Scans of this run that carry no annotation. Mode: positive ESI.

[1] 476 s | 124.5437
83.0608   1.000
84.0449   0.126
84.0560   0.207
107.0606   0.256

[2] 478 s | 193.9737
58.0659   0.226
107.0494   0.191
135.0440   1.000
170.9576   0.023
176.0705   0.038

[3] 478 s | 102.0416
56.9655   1.000
70.0131   0.126
79.0183   0.527
88.0236   0.215

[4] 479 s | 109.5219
67.0549   0.020
69.0452   0.076
72.9379   0.053
74.9981   0.027
77.9991   0.131
86.0068   0.027
87.0044   1.000
90.9480   0.026
93.0452   0.025
96.0096   0.116
98.0139   0.064

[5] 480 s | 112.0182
77.0133   0.040
79.9970   0.041
88.0047   0.071
89.0024   1.000
98.0076   0.517
100.0119   0.023
107.0132   0.020
112.0180   0.301

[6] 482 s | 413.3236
65.9482   0.013
116.9519   0.017
219.1735   0.025
241.1194   0.015
263.0219   0.014
291.7326   0.015
367.8139   0.014
390.1719   0.107
390.6741   0.018
399.1757   0.024
413.3229   1.000

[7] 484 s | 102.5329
56.9655   1.000
70.0132   0.148
79.0183   0.424
88.0235   0.154

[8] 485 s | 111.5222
57.9356   0.050
58.9386   0.037
64.0691   0.040
70.0404   0.041
79.9971   0.045
88.0046   1.000
89.0023   0.462
97.0098   0.646
98.0075   0.311
109.8614   0.045

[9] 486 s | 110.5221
69.0453   0.118
70.0657   0.044
72.9377   0.076
77.9992   0.137
78.9994   0.055
87.0044   1.000
88.0046   0.911
90.9480   0.049
93.0451   0.022
96.0096   0.114
97.0098   0.519
99.0132   0.073
106.0151   0.021

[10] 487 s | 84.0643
56.0502   1.000

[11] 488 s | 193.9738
58.0658   0.245
107.0493   0.214
135.0440   1.000

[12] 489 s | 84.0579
56.0502   0.424
84.0559   1.000

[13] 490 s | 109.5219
67.0547   0.027
69.0454   0.090
72.9376   0.046
74.9981   0.035
77.9992   0.122
86.0067   0.048
87.0044   1.000
93.0452   0.033
96.0096   0.121
98.0139   0.097

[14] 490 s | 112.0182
88.0048   0.083
89.0023   1.000
98.0075   0.543
100.0121   0.031
112.0181   0.208

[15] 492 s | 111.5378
88.0047   1.000
89.0023   0.778
97.0098   0.655
98.0073   0.402
100.0145   0.140

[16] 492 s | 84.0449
56.0502   0.227
84.0448   1.000

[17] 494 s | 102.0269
56.9655   1.000
61.0080   0.021
70.0132   0.106
79.0183   0.536
85.0288   0.020
88.0235   0.183

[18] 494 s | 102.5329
56.9655   1.000
59.0613   0.031
70.0131   0.111
79.0183   0.367
88.0237   0.197

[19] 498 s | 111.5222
57.9353   0.033
70.0656   0.032
71.8957   0.024
78.9991   0.041
88.0046   1.000
89.0023   0.526
97.0098   0.584
98.0075   0.313
106.0145   0.028

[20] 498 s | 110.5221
69.0452   0.105
70.0404   0.033
70.0658   0.031
72.9377   0.048
77.9992   0.105
78.9993   0.063
87.0044   0.694
88.0046   1.000
90.9480   0.036
93.0448   0.031
96.0094   0.070
97.0098   0.548
99.0139   0.071

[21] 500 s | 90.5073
50.7213   0.052
57.5259   0.049
64.9969   0.059
67.2775   0.046
71.1139   0.127
72.0814   1.000

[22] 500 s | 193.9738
58.0658   0.262
107.0494   0.202
135.0440   1.000
176.0710   0.032

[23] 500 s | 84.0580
56.0501   0.465
71.0169   0.121
75.0934   0.034
84.0560   1.000

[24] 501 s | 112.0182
59.9310   0.030
79.9972   0.066
88.0046   0.052
89.0023   1.000
98.0075   0.604
100.0140   0.029
107.0128   0.028
112.0180   0.275

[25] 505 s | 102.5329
56.9655   1.000
60.0450   0.034
60.0643   0.038
69.8864   0.085
69.8903   0.055
70.0132   0.075
74.0970   0.031
79.0184   0.324
88.0236   0.201

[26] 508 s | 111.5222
57.9355   0.051
70.0658   0.070
78.9995   0.045
88.0047   1.000
89.0023   0.473
97.0098   0.637
98.0076   0.279
100.0139   0.064
106.0151   0.044

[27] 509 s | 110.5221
69.0453   0.111
70.0657   0.047
72.9376   0.027
77.9993   0.055
78.9991   0.048
83.0606   0.026
87.0044   0.482
88.0046   1.000
90.9482   0.023
93.0449   0.032
96.0095   0.048
97.0098   0.562
99.0137   0.043
106.0149   0.030

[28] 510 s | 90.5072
63.6931   0.047
65.0392   0.051
72.0813   1.000
72.3647   0.058
84.7130   0.055

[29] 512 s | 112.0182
79.9972   0.042
88.0046   0.055
89.0023   1.000
97.0098   0.052
98.0076   0.562
100.0125   0.024
101.0110   0.025
112.0180   0.334

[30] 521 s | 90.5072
70.0646   0.260
70.0686   0.091
72.0813   1.000

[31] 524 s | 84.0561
56.0502   0.422
57.0535   0.135
62.9965   0.030
80.9882   0.026
84.0560   1.000

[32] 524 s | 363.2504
64.9201   0.017
90.9769   0.143
138.9994   0.039
149.0230   0.021
158.9637   0.030
222.7876   0.019
226.9511   0.025
251.1237   0.181
271.0771   0.023
348.2945   0.021
363.2495   1.000

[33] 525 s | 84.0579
56.0502   0.457
57.0535   0.192
84.0560   1.000

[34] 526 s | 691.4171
86.0970   0.067
114.0131   0.029
245.1847   0.034
301.3268   0.027
565.6393   0.030
691.4158   1.000

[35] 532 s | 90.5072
65.0394   0.067
70.0656   0.071
72.0813   1.000

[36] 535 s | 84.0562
56.0502   0.452
57.0536   0.301
84.0560   1.000

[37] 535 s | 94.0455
62.0243   0.125
71.0296   1.000
80.0347   0.069

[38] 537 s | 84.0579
56.0503   0.446
57.0536   0.322
73.0320   0.026
79.9958   0.026
84.0560   1.000

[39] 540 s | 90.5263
52.8962   0.060
70.0658   0.088
72.0813   1.000

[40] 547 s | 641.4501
57.0705   0.038
69.9485   0.048
69.9525   0.174
71.0862   0.048
85.0287   0.094
125.0598   0.045
153.0548   0.163
171.0646   0.223
205.1697   0.094
216.1389   0.042
234.1491   0.054
235.1318   0.037
280.1541   0.264
293.1728   0.043
298.1640   0.142
317.1850   0.044
335.1971   0.196
365.1913   0.138
417.2972   0.041
469.3056   0.044
477.3178   1.000
641.4490   0.822

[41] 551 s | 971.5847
203.1432   0.073
219.1741   0.406
301.1768   0.241
369.2025   0.375
371.2204   0.048
413.2305   0.080
443.2413   0.064
459.2325   0.090
473.2516   0.061
631.3982   0.052
677.3897   0.154
694.3656   0.108
703.4196   0.081
733.4261   0.134
734.4330   0.135
895.5305   0.057
897.5136   0.123
915.5233   0.074
923.5600   0.115
938.5862   1.000
953.5762   0.054
971.5835   0.990

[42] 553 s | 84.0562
56.0502   0.751
57.0535   0.985
84.0562   1.000

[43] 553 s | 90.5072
65.9158   0.051
72.0449   0.065
72.0813   1.000
84.8833   0.057

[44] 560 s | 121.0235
65.9770   0.036
81.0452   1.000
93.0451   0.072
94.0656   0.031

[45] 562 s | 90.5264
61.0813   0.058
72.0449   0.087
72.0813   1.000

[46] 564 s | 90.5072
70.0658   0.065
70.9987   0.046
72.0450   0.069
72.0814   1.000

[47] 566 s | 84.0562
56.0502   0.531
57.0535   1.000
84.0562   0.513

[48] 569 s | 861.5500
83.0496   0.232
107.0494   0.672
121.0650   0.034
147.0801   0.140
149.0596   0.227
159.0802   0.064
163.1115   1.000
203.1431   0.036
205.1225   0.051
219.1741   0.125
267.1225   0.032
309.1330   0.043
314.1742   0.029
415.1747   0.491
471.2373   0.310
527.2999   0.256
563.2253   0.142
581.2393   0.093
619.2868   0.087
675.3453   0.050
731.4199   0.053
861.5501   0.147

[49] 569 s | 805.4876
83.0496   0.224
107.0493   0.755
121.0646   0.030
147.0803   0.183
149.0596   0.195
159.0802   0.057
163.1115   1.000
205.1224   0.050
219.1741   0.054
267.1228   0.021
309.1325   0.028
415.1743   0.419
471.2370   0.245
527.3004   0.232
563.2267   0.095
581.2342   0.029
619.2899   0.054
675.3536   0.051
731.4122   0.029

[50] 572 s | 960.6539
83.0498   0.240
107.0494   0.494
147.0803   0.080
149.0595   0.176
159.0802   0.058
163.1115   1.000
219.1738   0.294
228.1857   0.051
259.1701   0.087
415.1748   0.560
471.2375   0.388
527.3022   0.545
563.2263   0.158
581.2385   0.416
619.2856   0.153
637.2927   0.276
639.4180   0.052
675.3479   0.205
693.3619   0.194
731.4168   0.191
733.1208   0.060
900.5998   0.047

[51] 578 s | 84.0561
56.0502   0.559
57.0535   1.000
67.0297   0.030
84.0563   0.540

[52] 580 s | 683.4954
216.1391   0.076
262.1453   0.031
269.9080   0.024
308.1481   0.243
335.2191   0.134
391.2802   0.078
407.2398   0.188
430.4963   0.026
519.3649   1.000
519.4381   0.045
589.7296   0.024
637.5671   0.024
683.4949   0.765

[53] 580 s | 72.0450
53.0394   0.022
54.0345   0.063
55.0185   0.072
55.0549   1.000
56.0502   0.066
57.0580   0.343
70.0657   0.042
72.0449   0.603

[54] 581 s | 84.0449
56.0502   0.494
57.0535   1.000
84.0448   0.663

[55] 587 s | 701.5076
81.0705   0.015
113.8601   0.016
301.1139   0.018
302.1717   0.028
319.1256   0.066
320.1829   0.030
332.1800   0.020
347.1930   0.039
348.1783   0.021
375.1874   0.136
376.1730   0.083
383.3212   0.016
431.2541   0.058
459.3171   0.217
460.3021   0.035
487.3185   0.025
589.3813   0.066
701.5052   1.000

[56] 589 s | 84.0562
56.0502   0.561
57.0475   0.126
57.0535   1.000
67.0297   0.028
67.0549   0.025
84.0563   0.552

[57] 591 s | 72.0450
53.0393   0.033
54.0345   0.060
55.0185   0.115
55.0550   1.000
56.0502   0.086
57.0580   0.366
70.0657   0.044
72.0449   0.697

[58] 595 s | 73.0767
56.0502   0.575
56.0582   0.097
58.0613   0.018
73.0766   1.000

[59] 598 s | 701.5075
121.0883   0.024
138.8564   0.023
162.8572   0.022
250.1409   0.034
319.1266   0.033
320.1821   0.031
375.1886   0.154
376.1694   0.039
431.2489   0.048
459.3180   0.178
460.2984   0.028
477.2567   0.041
487.3153   0.026
589.3787   0.035
701.5065   1.000

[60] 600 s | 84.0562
56.0502   0.544
57.0535   1.000
67.0297   0.026
67.0548   0.026
84.0563   0.563

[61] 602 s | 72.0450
53.0393   0.041
54.0346   0.053
55.0185   0.105
55.0549   1.000
56.0502   0.069
57.0580   0.389
70.0657   0.045
72.0449   0.452

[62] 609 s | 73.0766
56.0502   0.597
58.0614   0.016
73.0765   1.000

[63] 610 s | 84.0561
56.0502   0.541
57.0535   1.000
67.0298   0.035
67.0548   0.042
84.0562   0.649

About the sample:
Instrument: Q Exactive Plus
Sample: method: C18 reverse phase, positive mode, Q Exactive Plus; state: MO; material: backyard soil; setting: city: Blue Springs; extract: methanol/dichloromethane/ethyl acetate/acetonitrile 1:1:1:1
Data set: Universtiy of Oklahoma USA soils 2019
Keywords: soil, citizen science
